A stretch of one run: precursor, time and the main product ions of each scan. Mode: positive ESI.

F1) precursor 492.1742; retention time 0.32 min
BEGIN PEAKS
84.0808	141
102.0549	573
104.0522	3498
105.0543	225
106.0487	119
130.0854	457
133.0308	5654
134.0334	305
135.0273	240
147.1118	532
148.0598	124
150.0574	9999
151.0600	895
152.0549	450
END PEAKS

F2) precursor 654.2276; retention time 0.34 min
BEGIN PEAKS
85.0282	603
97.0280	364
102.0539	196
104.0523	1953
127.0380	2079
130.0859	162
133.0312	2978
134.0355	203
145.0487	3081
146.0518	230
147.1121	251
150.0573	9999
151.0603	811
152.0538	747
163.0589	2695
164.0607	235
289.0905	152
325.1106	227
END PEAKS

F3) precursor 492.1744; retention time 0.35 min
BEGIN PEAKS
102.0547	719
104.0520	3374
105.0553	184
106.0484	207
127.0390	168
130.0860	358
133.0307	5175
134.0342	517
150.0571	9999
151.0585	550
152.0571	561
170.0779	171
191.0389	101
240.0935	152
332.1304	356
END PEAKS

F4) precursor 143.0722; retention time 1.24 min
BEGIN PEAKS
65.0387	155
89.0390	825
90.0468	734
91.0539	3955
92.0572	198
101.0375	259
103.0543	418
113.0296	200
115.0535	9999
116.0571	1276
117.0574	4668
118.0642	2900
127.0527	1051
128.0484	898
129.0515	308
140.0499	571
141.0584	577
143.0717	7538
END PEAKS

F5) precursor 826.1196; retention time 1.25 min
BEGIN PEAKS
146.0591	225
159.0912	101
188.0699	3381
189.0731	429
205.0963	1355
206.0990	188
227.0771	164
540.0062	158
622.0288	9999
623.0323	1489
624.0344	192
END PEAKS

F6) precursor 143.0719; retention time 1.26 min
BEGIN PEAKS
77.0400	209
89.0385	1435
90.0452	658
91.0541	4689
103.0536	737
104.0567	252
105.0456	215
115.0537	9999
116.0559	1794
117.0575	4733
118.0643	2861
126.0416	348
127.0549	627
128.0507	1362
129.0524	277
140.0484	942
141.0574	542
143.0724	7455
END PEAKS

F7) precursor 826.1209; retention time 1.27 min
BEGIN PEAKS
146.0594	286
188.0698	3569
189.0735	501
205.0963	1542
206.0997	249
227.0773	145
540.0054	146
622.0286	9999
623.0323	1394
624.0338	178
END PEAKS

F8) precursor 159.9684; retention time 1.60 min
BEGIN PEAKS
72.9371	924
89.9391	608
91.0528	478
117.0679	1594
128.0505	478
130.0651	657
143.0714	4013
144.0800	9999
145.0815	1172
155.0593	1073
END PEAKS

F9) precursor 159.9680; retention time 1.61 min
BEGIN PEAKS
115.0549	1999
117.0666	1678
118.0665	555
128.0490	708
143.0726	3247
144.0805	9999
145.0598	397
145.0810	368
155.0615	516
END PEAKS

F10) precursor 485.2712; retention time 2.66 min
BEGIN PEAKS
86.0966	737
110.0712	779
114.1008	1165
131.1266	616
161.0211	779
162.0539	2102
163.0587	561
187.1045	960
193.0483	9999
194.0513	942
196.0595	465
213.0956	555
264.1198	550
275.1104	568
323.1732	1455
END PEAKS

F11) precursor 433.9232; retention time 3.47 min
BEGIN PEAKS
72.0811	255
91.0538	168
119.0485	762
129.1382	185
146.1640	160
147.0432	9999
148.0464	120
155.1177	115
203.1169	616
204.1011	7944
205.1042	114
218.1169	482
221.1273	842
274.1906	490
275.1748	2123
292.2011	4316
421.2114	233
END PEAKS

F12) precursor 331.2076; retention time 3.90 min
BEGIN PEAKS
123.0396	449
130.0641	7148
131.0668	1203
144.0796	3606
146.0594	511
154.0648	630
188.0698	1539
229.0780	568
247.0821	460
257.1065	1936
258.1115	1295
259.1222	1119
329.1803	528
331.2095	9999
END PEAKS

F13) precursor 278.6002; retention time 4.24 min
BEGIN PEAKS
117.0308	1160
145.0278	5766
172.9897	864
177.0529	9999
178.9991	818
183.0515	893
192.0062	1069
198.9928	1371
199.9858	898
200.9829	1124
214.0170	1029
217.0038	1220
217.9877	2134
218.9962	1411
235.0137	1817
235.9977	1777
237.0047	868
254.0062	873
END PEAKS

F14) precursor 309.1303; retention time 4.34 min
BEGIN PEAKS
98.9882	550
121.0272	659
122.0610	882
123.0429	803
136.0753	557
139.0046	608
151.0385	1295
178.0507	608
179.1280	1656
249.1080	651
262.2116	1671
290.2086	9999
291.2105	2524
307.1510	1034
END PEAKS

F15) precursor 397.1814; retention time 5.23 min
BEGIN PEAKS
123.0432	732
133.1024	569
195.1007	680
207.0991	1007
209.0780	562
239.0933	497
267.1203	654
395.2035	1210
397.1836	9999
END PEAKS

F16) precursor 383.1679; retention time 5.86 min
BEGIN PEAKS
109.1002	478
121.0629	1143
123.0412	653
123.0798	428
137.0590	434
164.0822	642
171.0619	6606
173.0765	782
181.0834	665
209.0793	614
210.0830	597
221.1174	462
381.2592	9999
END PEAKS

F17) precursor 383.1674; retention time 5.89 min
BEGIN PEAKS
121.0618	1716
123.0438	649
123.0781	574
135.0799	723
137.0583	752
163.0704	551
164.0782	1119
171.0618	4328
173.0773	930
183.0588	557
209.0777	574
223.0917	769
381.2607	9999
END PEAKS

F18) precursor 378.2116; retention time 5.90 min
BEGIN PEAKS
121.0984	1337
133.1001	1146
135.1159	1763
147.1203	1160
171.0628	9999
173.0758	3259
END PEAKS

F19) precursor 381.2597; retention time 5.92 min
BEGIN PEAKS
121.0627	1587
123.0406	788
139.0748	497
164.0812	536
171.0619	4023
173.0770	1034
193.0832	430
221.1183	481
237.1135	632
253.0827	503
253.1019	548
381.2615	9999
END PEAKS

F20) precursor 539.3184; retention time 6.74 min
BEGIN PEAKS
121.0617	466
123.0405	804
123.0787	413
138.0602	672
179.0610	619
195.0989	450
200.9498	762
221.1111	518
247.0942	418
279.1522	460
281.1367	619
537.2752	482
537.3405	3486
539.3187	9999
END PEAKS

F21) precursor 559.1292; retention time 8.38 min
BEGIN PEAKS
123.0390	1463
137.0558	841
163.0737	501
164.0804	507
179.0637	685
184.8842	824
193.0836	553
209.0747	1031
216.9228	501
237.1095	760
255.1172	691
283.1121	979
295.1487	1244
311.1848	576
354.0753	662
557.2801	536
557.4158	893
559.1303	9999
END PEAKS

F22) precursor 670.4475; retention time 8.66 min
BEGIN PEAKS
123.0395	2763
137.0550	932
181.0817	910
193.0780	666
195.0953	1246
197.0757	1333
200.9461	872
237.1073	655
253.1021	612
255.1184	731
267.1198	661
295.1470	677
309.1263	514
311.1443	558
325.1552	682
381.1747	666
667.3787	579
670.4510	9999
END PEAKS

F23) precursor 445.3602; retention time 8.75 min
BEGIN PEAKS
123.0398	310
123.0788	297
179.0671	270
184.8867	567
197.0750	807
209.0784	303
223.0915	410
233.1098	270
235.1260	303
237.1451	344
242.8466	287
255.1223	447
283.1095	287
442.3495	320
443.2152	651
443.2589	347
443.3444	1007
445.3618	9999
END PEAKS

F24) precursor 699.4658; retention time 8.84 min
BEGIN PEAKS
123.0407	1205
137.0579	578
179.0634	588
179.1046	737
181.0813	1215
184.8891	588
193.0798	1100
195.0982	1350
197.0762	1051
221.1113	608
223.0896	632
226.9499	1514
237.1017	752
253.1003	1075
311.1396	603
362.8490	767
385.1761	702
699.4692	9999
END PEAKS

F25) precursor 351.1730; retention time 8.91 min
BEGIN PEAKS
123.0395	1559
179.0653	445
181.0797	716
193.0821	424
209.0737	532
223.0923	675
235.0877	532
291.1525	527
293.1299	751
293.1729	516
295.1487	521
349.1801	9999
351.1692	1125
END PEAKS

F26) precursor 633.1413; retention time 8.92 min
BEGIN PEAKS
123.0418	1019
137.0543	446
181.0798	463
193.0804	501
195.0975	540
197.0739	795
209.0770	592
226.9500	1175
237.1052	384
251.1178	367
294.8594	545
355.0622	419
357.0646	356
630.5308	427
630.7434	471
631.3149	400
631.4533	600
633.1436	9999
END PEAKS

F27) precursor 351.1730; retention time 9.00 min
BEGIN PEAKS
123.0381	988
139.0715	415
193.0777	962
193.1193	405
209.0765	578
221.1109	405
223.0885	399
230.1356	526
279.1508	447
291.1514	562
293.1333	788
293.1620	620
295.1497	1235
349.1764	9999
349.2226	851
351.1723	936
END PEAKS

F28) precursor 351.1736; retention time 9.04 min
BEGIN PEAKS
123.0375	495
132.9825	460
178.0929	389
179.0613	546
181.0809	718
207.0937	384
209.0755	475
221.1086	597
223.0896	586
235.1267	657
291.1474	738
293.1316	1036
349.1194	430
349.1777	9999
349.2262	657
351.1723	1360
END PEAKS

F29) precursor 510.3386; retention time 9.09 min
BEGIN PEAKS
123.0382	1831
137.0553	752
164.0780	622
179.0628	622
181.0797	877
184.8844	641
193.0824	843
195.0956	771
209.0740	1326
223.0878	694
256.2591	9047
257.2632	824
267.1158	867
283.2584	9999
284.2632	1205
311.2891	829
507.3172	723
510.3358	1918
END PEAKS

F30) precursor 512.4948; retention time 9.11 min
BEGIN PEAKS
123.0405	879
137.0548	623
179.0659	655
179.0987	629
193.0780	564
195.0970	564
209.0734	798
223.0903	603
249.1031	629
253.0994	652
256.2601	9999
257.2606	1832
267.1131	584
283.2589	8007
284.2668	1222
311.2921	960
510.3331	925
512.4955	8495
END PEAKS

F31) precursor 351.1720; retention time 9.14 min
BEGIN PEAKS
123.0383	1285
179.0636	467
209.0756	691
221.0704	610
223.0924	401
233.1135	523
235.0871	752
235.1296	417
237.1036	701
291.1529	909
293.1320	975
295.1438	391
349.1761	9999
351.1747	1178
END PEAKS

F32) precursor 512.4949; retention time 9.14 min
BEGIN PEAKS
109.1001	375
123.0390	1921
137.0530	435
181.0784	1340
209.0711	669
228.2280	805
237.1033	508
256.2588	9999
257.2616	1748
267.1137	608
274.2690	805
283.2589	8266
284.2623	1620
311.2848	608
509.2584	355
510.3413	503
510.8387	350
512.4968	8564
END PEAKS

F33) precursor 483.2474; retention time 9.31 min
BEGIN PEAKS
123.0390	5790
137.0553	4404
165.0494	2082
179.0626	3003
181.0815	2224
193.0815	2181
205.0768	2607
209.0763	4079
223.0898	4746
235.1249	3457
237.1061	5395
249.1055	2181
251.1223	2308
253.0990	3300
255.1122	2805
295.1436	2450
481.2555	9999
483.2428	2549
END PEAKS

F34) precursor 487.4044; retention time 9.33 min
BEGIN PEAKS
123.0374	539
137.0555	498
139.0683	224
158.9583	372
163.0702	226
181.0791	579
193.0818	335
197.0733	368
209.0722	564
221.1092	289
223.0930	251
226.9460	261
251.1158	376
255.1146	240
283.1089	307
485.2748	424
485.3911	1455
487.4029	9999
END PEAKS

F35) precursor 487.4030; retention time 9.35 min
BEGIN PEAKS
121.0590	389
123.0394	1067
137.0530	363
165.0468	363
179.0999	486
181.0809	290
197.0747	284
209.0726	666
237.1046	490
255.1143	365
281.1282	255
309.1195	277
325.1642	359
431.3468	281
485.2209	431
485.2822	268
485.3850	1293
487.4023	9999
END PEAKS

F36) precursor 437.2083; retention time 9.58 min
BEGIN PEAKS
121.0595	2190
123.0389	3225
177.0832	1607
179.0648	1447
181.0811	2839
184.8854	9999
193.0818	3290
195.0950	2679
209.0719	2594
223.0885	1636
237.1089	1476
249.1053	2021
252.8728	2219
265.1001	1626
277.1377	2021
435.1874	1767
435.2240	3102
435.2719	1795
END PEAKS

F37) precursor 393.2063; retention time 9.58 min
BEGIN PEAKS
123.0403	580
158.9600	471
163.0705	448
179.0644	644
205.0812	343
209.0733	787
221.1102	464
223.0921	637
237.1048	648
267.1179	448
323.1400	482
333.1631	418
333.1960	652
335.1377	407
391.1988	704
391.2347	1119
391.3130	411
393.2018	9999
END PEAKS

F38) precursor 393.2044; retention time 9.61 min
BEGIN PEAKS
121.0594	456
123.0371	1417
181.0801	586
184.8839	443
193.0788	941
205.0791	532
209.0724	886
221.1110	439
223.0877	548
237.1039	692
263.1237	511
265.1027	460
333.1591	557
333.1955	586
391.1952	1173
391.2375	1211
391.2781	624
393.2008	9999
END PEAKS

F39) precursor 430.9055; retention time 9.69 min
BEGIN PEAKS
90.9749	6186
123.0391	2175
137.0532	765
158.9610	9999
179.0643	839
181.0789	1616
183.0589	851
184.8860	2221
197.0746	1311
209.0731	1131
223.0898	1197
226.9456	5244
252.8696	712
295.1074	1284
299.1143	745
375.2410	785
428.2340	679
429.3108	1876
END PEAKS

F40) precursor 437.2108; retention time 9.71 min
BEGIN PEAKS
123.0392	6974
137.0557	2925
177.0836	3053
179.0628	2936
183.0570	2052
184.8860	9999
193.0791	5616
195.0961	2218
209.0741	4451
223.0887	3398
235.1233	2500
237.1062	2411
251.0865	2206
251.1204	3270
252.8749	2448
307.1471	2090
435.2582	2514
435.2976	2423
END PEAKS

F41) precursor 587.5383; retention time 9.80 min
BEGIN PEAKS
123.0386	714
137.0565	226
181.0784	241
183.0585	165
184.8850	167
193.0780	213
195.0939	365
197.0743	269
209.0764	315
237.1010	193
252.8701	209
255.1127	177
313.1526	168
329.1495	267
527.4274	163
529.4496	529
585.4762	1323
587.5388	9999
END PEAKS

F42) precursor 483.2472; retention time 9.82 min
BEGIN PEAKS
121.0606	2788
123.0387	5385
137.0549	2700
179.0626	2795
181.0789	5209
193.0783	2329
195.0940	2502
197.0755	1769
209.0738	2605
223.0883	1739
235.1267	1863
237.1052	3776
251.1193	2641
255.1151	2416
295.1441	2081
353.1856	1725
481.2558	9999
483.2457	2373
END PEAKS

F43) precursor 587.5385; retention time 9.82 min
BEGIN PEAKS
123.0389	496
137.0525	188
181.0803	377
184.8843	190
193.0776	329
195.0959	233
197.0745	317
209.0750	260
221.1091	174
237.1052	214
251.1194	207
269.1275	233
311.1524	178
313.1612	240
329.1515	334
529.4520	403
585.4750	1457
587.5389	9999
END PEAKS

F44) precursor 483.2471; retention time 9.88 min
BEGIN PEAKS
121.0593	1854
123.0396	6923
137.0558	1514
163.0699	1514
165.0480	1673
179.0646	2885
179.0995	1488
181.0809	1842
193.0813	2074
195.0977	2292
209.0745	2420
223.0876	2331
235.1286	1693
237.1078	2795
251.1223	1429
295.1474	2163
481.2546	9999
483.2448	2241
END PEAKS

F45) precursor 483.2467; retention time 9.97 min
BEGIN PEAKS
121.0613	1554
123.0380	4663
137.0542	2776
165.0486	1875
177.0843	1819
181.0800	3972
193.0790	1907
197.0737	1737
209.0750	3003
221.1102	1976
223.0902	2863
235.1276	2839
237.1060	3147
253.0991	2259
277.1352	1857
295.1448	3147
481.2531	9999
483.2492	2253
END PEAKS

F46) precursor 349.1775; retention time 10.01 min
BEGIN PEAKS
123.0385	143
165.0870	153
179.0648	157
181.0790	220
193.0794	300
209.0787	168
221.1128	207
223.0870	229
235.1266	175
263.1584	134
289.1341	152
291.1191	173
291.1487	230
293.1311	450
347.1693	380
347.2088	294
347.2523	293
349.1773	9999
END PEAKS

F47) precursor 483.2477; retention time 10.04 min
BEGIN PEAKS
123.0391	5805
137.0559	1792
163.0683	1023
179.0630	1094
181.0804	3564
183.0598	1525
193.0796	1570
195.0958	1833
197.0734	1210
209.0748	2435
235.1247	2263
237.1045	2983
251.1208	1534
255.1138	1134
267.1165	1078
295.1476	2303
481.2551	9999
483.2460	1949
END PEAKS

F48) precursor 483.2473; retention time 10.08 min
BEGIN PEAKS
121.0595	1770
123.0382	5507
137.0542	1653
177.0839	1566
179.0638	1804
181.0810	3806
193.0795	1991
221.1102	1955
223.0888	2566
235.1233	1833
237.1042	2898
239.0837	1629
251.1183	1507
255.1140	1798
295.1447	2043
351.1673	1467
481.2514	9999
483.2500	1560
END PEAKS

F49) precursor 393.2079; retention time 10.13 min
BEGIN PEAKS
90.9741	431
123.0392	783
158.9623	364
163.0700	347
179.1009	557
193.0810	470
205.0775	623
209.0728	574
223.0874	520
277.1363	707
279.1523	362
333.1967	539
335.1802	426
391.1587	478
391.2021	1037
391.2374	1211
391.2755	443
393.2035	9999
END PEAKS

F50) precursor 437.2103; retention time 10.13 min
BEGIN PEAKS
121.0589	2789
123.0395	9999
137.0556	2110
179.0638	2871
181.0804	4027
184.8845	7236
191.0626	2123
193.0805	6205
197.0731	3469
209.0746	5837
223.0923	2164
233.1100	3116
237.1041	4435
249.1040	2858
251.1204	3375
267.1144	2177
435.1902	4611
435.2323	3892
END PEAKS

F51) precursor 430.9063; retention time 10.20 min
BEGIN PEAKS
90.9752	7089
123.0389	3247
125.0209	604
137.0542	587
158.9607	9999
184.8855	1037
193.0815	1185
195.0982	986
197.0738	1048
207.0955	621
209.0718	878
226.9457	4392
227.9488	661
235.0904	718
283.1112	593
333.2410	593
375.2455	741
429.3120	1424
END PEAKS

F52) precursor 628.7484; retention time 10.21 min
BEGIN PEAKS
123.0398	1332
137.0540	774
181.0784	517
193.0784	735
195.0944	651
197.0745	1099
209.0724	608
211.0907	406
223.0902	658
237.1039	561
253.0992	403
253.1362	466
255.1172	354
309.1596	358
313.1551	401
329.1498	746
529.4478	354
628.7485	9999
END PEAKS

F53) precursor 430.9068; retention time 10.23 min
BEGIN PEAKS
90.9747	4890
123.0384	3476
132.9833	554
158.9604	9999
181.0821	892
183.0583	596
184.8836	666
193.0769	680
195.0964	648
197.0731	1154
205.0798	568
209.0737	1313
221.1114	563
224.0945	610
226.9471	3806
255.1146	934
429.2525	633
429.3139	1192
END PEAKS

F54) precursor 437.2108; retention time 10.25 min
BEGIN PEAKS
123.0385	9999
179.0635	8091
181.0802	6771
184.8865	5817
193.0796	9910
195.0951	6588
197.0745	6111
209.0759	9910
221.1098	4681
235.1242	7248
237.1048	8751
251.1216	5249
267.1152	6134
293.1315	5047
377.2591	4636
435.1858	5160
435.2214	8524
435.2651	5840
END PEAKS

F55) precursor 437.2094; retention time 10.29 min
BEGIN PEAKS
121.0600	4426
123.0390	9999
137.0534	5294
181.0794	6547
184.8853	8574
191.0635	3421
193.0798	9827
209.0726	5311
221.1115	4238
223.0915	3785
237.1044	6805
251.1180	4877
267.1142	4238
293.1298	3871
295.1409	3785
435.1972	6023
435.2261	7067
435.2610	5311
END PEAKS

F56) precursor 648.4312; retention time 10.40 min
BEGIN PEAKS
123.0395	510
137.0547	426
179.0640	313
181.0792	480
183.0595	263
193.0842	290
197.0739	471
209.0730	274
235.1257	302
255.1149	445
271.1092	263
295.1471	362
313.1560	307
329.1501	650
341.1545	323
645.5327	596
646.5157	308
648.4308	9999
END PEAKS

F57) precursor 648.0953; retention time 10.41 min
BEGIN PEAKS
123.0400	744
137.0545	585
181.0806	352
193.0808	480
195.0933	679
197.0751	586
209.0758	337
223.0897	351
237.1058	733
253.1010	337
255.1136	721
311.1422	354
325.1540	360
329.1510	488
585.5106	349
645.3350	294
645.5314	579
648.0964	9999
END PEAKS

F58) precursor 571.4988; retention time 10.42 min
BEGIN PEAKS
123.0394	1404
137.0553	808
177.0858	481
181.0796	1236
193.0800	629
195.0950	411
197.0734	686
200.9477	466
209.0747	503
237.1027	569
251.1235	428
253.1361	377
255.1169	538
311.1393	371
329.1561	444
569.3088	946
569.4802	2098
571.4971	9999
END PEAKS

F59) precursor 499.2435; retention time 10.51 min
BEGIN PEAKS
90.9754	4873
123.0395	6479
137.0556	3632
138.0620	2507
158.9601	9999
177.0851	2668
181.0798	5883
193.0789	3130
195.0956	4404
197.0732	3222
209.0755	2988
221.1093	2379
223.0897	2239
226.9472	5195
235.1261	2145
237.1055	4148
255.1158	4328
295.1470	2546
END PEAKS

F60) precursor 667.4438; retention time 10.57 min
BEGIN PEAKS
123.0390	1130
137.0568	587
158.9594	449
179.0654	387
181.0821	529
193.0798	549
197.0766	528
209.0745	403
226.9476	590
235.1280	339
237.1063	635
255.1167	346
295.1481	323
325.1545	284
329.1510	450
665.3330	377
665.4256	362
667.4444	9999
END PEAKS

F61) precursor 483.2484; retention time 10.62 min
BEGIN PEAKS
121.0591	2575
123.0399	8832
137.0553	2888
177.0857	2212
179.0646	2052
181.0808	4306
193.0804	2289
195.0972	3691
197.0747	3127
209.0742	3462
221.1108	3105
223.0904	2330
235.1249	2805
237.1057	6010
253.1358	2121
295.1480	3225
481.2553	9999
483.2446	2422
END PEAKS

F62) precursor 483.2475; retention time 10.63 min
BEGIN PEAKS
123.0391	4638
137.0549	1843
163.0697	1979
177.0821	1658
179.0998	1814
181.0794	3586
193.0801	2314
195.0943	1988
197.0736	1914
209.0720	2138
221.1091	2234
223.0899	3466
235.1255	2254
237.1060	4209
251.1196	1764
295.1480	2834
481.2534	9999
483.2503	2445
END PEAKS

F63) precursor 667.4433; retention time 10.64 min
BEGIN PEAKS
123.0388	1000
137.0536	767
158.9616	611
179.0644	368
181.0779	663
193.0813	755
195.0956	603
197.0747	735
209.0751	614
226.9463	750
235.1300	425
237.1057	399
239.1261	431
255.1173	706
329.1526	498
664.4236	354
665.4266	421
667.4431	9999
END PEAKS

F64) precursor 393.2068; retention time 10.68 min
BEGIN PEAKS
120.9839	511
123.0391	1094
137.0558	379
158.9611	385
179.0998	437
191.0650	426
193.0799	929
209.0743	676
221.1091	420
223.0896	1003
323.1454	423
333.1631	544
333.1983	621
335.1741	641
336.1820	388
391.1884	1315
391.2323	871
393.2033	9999
END PEAKS

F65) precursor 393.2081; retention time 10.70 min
BEGIN PEAKS
90.9770	400
123.0398	1073
181.0800	526
191.0648	597
193.0789	505
209.0777	921
221.1094	665
223.0914	722
235.1235	390
237.1052	513
249.1094	387
263.1587	670
333.1971	673
335.1721	550
391.1692	442
391.2028	1078
391.2347	1144
393.2048	9999
END PEAKS

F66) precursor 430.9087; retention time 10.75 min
BEGIN PEAKS
90.9754	5390
123.0387	3310
137.0576	1378
158.9612	9999
181.0827	1969
195.0989	1277
197.0762	1739
209.0740	1692
211.0902	734
223.0901	837
226.9463	4792
237.1057	1053
253.1391	752
255.1149	1493
281.1284	729
283.1094	1216
295.1142	746
429.3071	1788
END PEAKS

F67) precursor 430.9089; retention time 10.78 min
BEGIN PEAKS
90.9748	6537
123.0400	2320
137.0535	809
158.9611	9999
179.0657	842
183.0596	1701
197.0746	1752
207.0943	1037
209.0763	2030
223.0915	1160
226.9481	3300
255.1145	1082
267.1164	759
271.1132	931
295.1113	870
377.2225	747
429.2527	1015
429.3106	1846
END PEAKS

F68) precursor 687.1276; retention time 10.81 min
BEGIN PEAKS
123.0395	1178
137.0547	358
181.0822	438
183.0578	314
195.0970	408
197.0743	763
209.0745	427
223.0915	373
226.9459	350
237.1078	537
255.1152	428
329.1525	757
381.1812	314
627.5615	511
685.3522	681
685.4306	1365
685.5674	740
687.1276	9999
END PEAKS

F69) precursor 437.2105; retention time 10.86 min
BEGIN PEAKS
121.0609	2900
123.0393	9999
137.0543	2602
177.0855	2836
181.0830	2398
191.0650	3891
193.0808	6087
197.0735	2398
205.0806	2420
209.0733	4796
223.0900	3038
235.1272	3741
237.1056	4469
249.1046	2420
251.1215	3465
277.1359	2751
435.2212	4243
435.2633	2516
END PEAKS

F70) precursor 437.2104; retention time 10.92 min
BEGIN PEAKS
123.0398	7976
163.0706	3937
179.0631	5286
181.0815	4218
191.0638	4917
193.0799	5706
209.0743	9999
223.0893	3477
235.1273	2917
237.1060	6359
249.1051	3097
251.1201	3477
265.0994	3019
267.1143	4255
307.1457	5401
377.2280	2853
435.2360	3910
435.2968	3158
END PEAKS

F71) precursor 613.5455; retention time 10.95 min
BEGIN PEAKS
123.0392	668
137.0556	633
179.0639	458
181.0813	673
193.0811	687
195.0986	505
197.0756	835
235.1278	482
237.1069	833
251.1209	424
295.1482	662
311.1431	435
329.1534	518
611.3246	448
611.4080	468
611.5295	498
611.9047	493
613.5474	9999
END PEAKS

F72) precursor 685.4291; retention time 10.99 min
BEGIN PEAKS
123.0395	70
685.4290	9999
END PEAKS

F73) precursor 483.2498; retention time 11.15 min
BEGIN PEAKS
121.0608	2265
123.0394	8881
137.0556	2927
177.0866	2204
179.0649	2313
179.1011	2790
181.0818	3210
193.0824	2832
195.0961	2912
221.1134	2932
223.0925	3318
235.1269	2595
237.1072	4626
255.1156	2420
267.1155	2461
295.1489	3689
481.2594	9999
483.2507	4187
END PEAKS

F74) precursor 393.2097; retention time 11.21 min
BEGIN PEAKS
90.9751	556
123.0391	1251
132.9862	426
163.0675	434
179.1027	458
181.0810	660
191.0617	418
195.0991	428
207.0949	569
209.0746	1120
221.1106	743
223.0924	862
319.1847	521
333.1659	586
335.1767	665
391.1960	923
391.2364	1214
393.2044	9999
END PEAKS

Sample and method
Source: Mus musculus
Mass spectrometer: maXis
Preparation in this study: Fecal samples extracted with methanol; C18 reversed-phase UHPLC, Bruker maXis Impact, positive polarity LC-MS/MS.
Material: feces
Extract: methanol
Method: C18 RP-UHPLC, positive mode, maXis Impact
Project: SEED Mouse Fecal
Repository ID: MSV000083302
